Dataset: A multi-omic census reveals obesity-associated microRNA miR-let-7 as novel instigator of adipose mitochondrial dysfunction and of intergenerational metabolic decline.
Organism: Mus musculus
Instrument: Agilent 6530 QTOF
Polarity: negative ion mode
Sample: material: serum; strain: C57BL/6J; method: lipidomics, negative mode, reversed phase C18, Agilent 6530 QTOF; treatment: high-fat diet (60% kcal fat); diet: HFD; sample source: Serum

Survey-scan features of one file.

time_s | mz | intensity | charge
391 | 621.474 | 6.8e3 | 1
393 | 844.654 | 5.9e3 | -
393 | 842.671 | 2.9e4 | 1
393 | 780.635 | 2.2e4 | 1
393 | 922.657 | 5.8e3 | 1
393 | 921.644 | 3.6e3 | -
394 | 840.656 | 1.8e4 | 1
394 | 896.641 | 1.5e4 | 1
395 | 920.641 | 5.9e3 | -
396 | 845.675 | 9.8e4 | 1
396 | 605.479 | 2.8e4 | 1
396 | 1091.683 | 3.7e3 | 1
397 | 927.678 | 1.8e4 | 1
397 | 1009.680 | 7.4e3 | 1
397 | 778.575 | 2.6e4 | 1
397 | 806.650 | 1.8e4 | 1
397 | 866.672 | 1.3e4 | 1
398 | 771.637 | 4.2e3 | 1
398 | 948.675 | 3.5e3 | 1
398 | 848.668 | 5.5e3 | -
399 | 860.671 | 6.3e3 | 1
400 | 800.662 | 4.3e4 | 1
400 | 768.636 | 2.2e4 | 1
400 | 828.659 | 1.9e4 | 1
400 | 914.656 | 4.3e3 | 1
400 | 239.098 | 4.9e3 | -
401 | 871.691 | 6.2e4 | 1
401 | 848.646 | 6.9e3 | 1
401 | 1035.696 | 5.1e3 | 1
401 | 953.693 | 1.2e4 | 1
401 | 882.642 | 5.7e3 | 1
401 | 910.660 | 4.9e3 | -
401 | 942.683 | 4.4e3 | -
403 | 798.648 | 7.6e3 | 1
403 | 626.571 | 3.7e3 | 1
404 | 794.648 | 6.2e3 | 1
404 | 854.672 | 4.6e3 | 1
405 | 826.677 | 2.3e4 | 1
405 | 940.670 | 3.5e3 | -
406 | 862.654 | 3.5e3 | 1
406 | 610.578 | 4.6e3 | 1
407 | 728.561 | 7.5e3 | -
407 | 670.599 | 7.9e3 | 1
408 | 830.670 | 1.1e4 | 1
408 | 724.571 | 4.1e3 | 1
409 | 824.661 | 4.4e3 | 1
409 | 395.390 | 7.9e3 | -
410 | 812.580 | 3.6e3 | 1
410 | 730.576 | 1.7e4 | 1
414 | 874.662 | 5.1e3 | -
417 | 579.394 | 5.3e3 | 1
418 | 859.689 | 1.7e4 | 1
419 | 842.673 | 1.4e5 | 1
419 | 896.645 | 4.3e4 | 1
419 | 924.675 | 3.6e4 | 1
419 | 873.687 | 1.1e4 | -
419 | 782.652 | 1.7e5 | 1
419 | 818.628 | 4.4e4 | 1
419 | 902.693 | 8.1e3 | 1
419 | 864.653 | 7.7e3 | 1
419 | 828.657 | 7.3e3 | 1
419 | 941.690 | 4.0e3 | -
420 | 942.645 | 8.7e3 | 1
420 | 845.655 | 2.4e4 | -
421 | 814.677 | 9.3e3 | 1
422 | 846.651 | 1.4e4 | -
422 | 898.687 | 7.3e3 | -
423 | 928.703 | 3.5e3 | 1
423 | 868.688 | 3.8e4 | 1
423 | 950.691 | 1.1e4 | 1
423 | 754.576 | 3.8e3 | 1
423 | 968.647 | 3.6e3 | 1
424 | 808.667 | 5.2e4 | 1
424 | 802.575 | 1.8e4 | 1
424 | 922.659 | 1.4e4 | 1
424 | 899.697 | 4.0e3 | -
426 | 778.576 | 1.9e4 | 1
426 | 756.591 | 1.3e4 | 1
426 | 860.580 | 3.8e3 | 1
428 | 680.618 | 5.7e3 | 1
428 | 886.596 | 4.8e3 | 1
429 | 804.590 | 2.1e4 | 1
429 | 265.150 | 3.6e3 | -
430 | 780.591 | 3.7e4 | 1
430 | 862.594 | 8.7e3 | 1
431 | 628.544 | 7.9e3 | 1
431 | 592.568 | 3.8e3 | 1
431 | 652.589 | 2.9e4 | 1
431 | 1175.775 | 1.2e4 | 1
431 | 655.573 | 4.6e3 | 1
432 | 706.560 | 4.2e3 | 1
437 | 806.603 | 6.2e3 | 1
439 | 873.706 | 2.6e4 | 1
439 | 955.709 | 6.5e3 | 1
439 | 938.691 | 6.3e3 | 1
439 | 796.667 | 2.5e4 | 1
439 | 856.688 | 1.9e4 | 1
439 | 910.664 | 7.3e3 | 1
439 | 859.672 | 4.3e3 | 1
439 | 886.696 | 3.5e3 | 1
440 | 828.693 | 1.4e4 | 1
440 | 832.644 | 7.4e3 | 1
444 | 826.677 | 4.3e3 | 1
445 | 656.563 | 3.7e3 | 1
445 | 654.575 | 7.9e3 | -
446 | 678.604 | 2.5e4 | 1
446 | 732.580 | 4.1e3 | -
446 | 618.583 | 4.0e3 | 1
447 | 681.585 | 4.7e3 | 1
448 | 698.631 | 3.9e4 | 1
448 | 638.610 | 2.2e4 | 1
448 | 752.602 | 1.6e4 | 1
449 | 674.586 | 1.3e4 | 1
449 | 701.606 | 8.9e3 | -
449 | 758.610 | 8.6e3 | 1
449 | 694.634 | 3.6e3 | -
450 | 704.618 | 1.0e4 | 1
450 | 680.594 | 4.6e3 | -
451 | 668.616 | 5.1e3 | -
451 | 702.605 | 5.5e3 | 1
452 | 642.560 | 6.4e3 | 1
453 | 728.636 | 4.7e3 | -
453 | 666.607 | 2.2e4 | 1
453 | 700.606 | 1.1e4 | -
453 | 727.624 | 5.8e3 | -
454 | 724.646 | 2.7e4 | 1
454 | 664.625 | 1.7e4 | 1
454 | 778.618 | 1.2e4 | 1
455 | 224.027 | 3.7e3 | -
458 | 692.620 | 7.8e3 | 1
458 | 808.623 | 4.8e3 | 1
458 | 810.682 | 4.2e4 | 1
459 | 846.659 | 1.4e4 | 1
459 | 924.675 | 1.2e4 | 1
459 | 873.686 | 8.4e3 | 1
459 | 870.703 | 3.0e4 | 1
459 | 952.706 | 9.4e3 | 1
459 | 900.714 | 4.8e3 | 1
459 | 970.667 | 4.3e3 | 1
461 | 984.741 | 4.2e3 | 1
467 | 688.603 | 7.2e3 | -
467 | 715.624 | 3.8e3 | 1
468 | 766.618 | 6.3e3 | 1
468 | 690.601 | 3.6e3 | -
469 | 652.625 | 1.5e4 | 1
469 | 689.605 | 3.5e3 | -
469 | 712.646 | 2.3e4 | 1
470 | 529.464 | 3.0e5 | 1
471 | 734.592 | 2.0e4 | 1
471 | 656.576 | 7.5e4 | 1
471 | 620.599 | 4.1e4 | 1
471 | 666.604 | 1.1e4 | 1
472 | 680.621 | 3.4e5 | 1
472 | 683.602 | 3.2e4 | -
472 | 710.628 | 1.3e4 | 1
475 | 684.597 | 1.8e4 | 1
475 | 647.618 | 6.2e3 | 1
475 | 736.641 | 5.2e3 | 1
476 | 706.636 | 9.2e4 | 1
477 | 646.615 | 1.3e4 | -
477 | 709.617 | 1.2e4 | -
477 | 760.608 | 9.2e3 | 1
482 | 527.448 | 4.2e4 | 1
484 | 658.589 | 5.0e3 | -
485 | 682.631 | 1.7e4 | 1
487 | 730.639 | 3.6e3 | 1
488 | 666.640 | 1.8e4 | 1
488 | 756.669 | 3.5e3 | 1
488 | 726.662 | 3.0e4 | 1
488 | 780.634 | 1.1e4 | 1
489 | 702.617 | 1.1e4 | 1
489 | 729.639 | 7.1e3 | -
489 | 709.649 | 4.6e3 | -
491 | 748.608 | 6.2e3 | 1
491 | 1012.774 | 6.0e3 | 1
491 | 752.676 | 4.0e3 | 1
491 | 697.618 | 8.6e3 | 1
491 | 634.614 | 7.8e3 | 1
491 | 218.009 | 4.9e3 | -
492 | 694.636 | 5.4e4 | 1
492 | 670.591 | 1.5e4 | 1
493 | 988.773 | 5.2e3 | 1
501 | 736.681 | 3.5e3 | -
504 | 697.652 | 3.9e3 | 1
506 | 740.676 | 4.3e3 | 1
507 | 709.021 | 5.0e3 | -
510 | 738.663 | 6.0e3 | 1
510 | 708.652 | 1.1e5 | 1
510 | 684.607 | 3.2e4 | 1
510 | 711.634 | 1.6e4 | 1
511 | 648.630 | 1.5e4 | 1
511 | 762.623 | 1.2e4 | 1
520 | 724.680 | 3.9e3 | 1
523 | 711.667 | 4.7e3 | 1
524 | 722.667 | 4.0e3 | -
524 | 754.692 | 3.5e3 | 1
537 | 738.698 | 6.2e3 | 1
542 | 505.501 | 3.7e3 | 1
573 | 141.116 | 3.0e4 | 1
591 | 141.116 | 3.2e4 | -
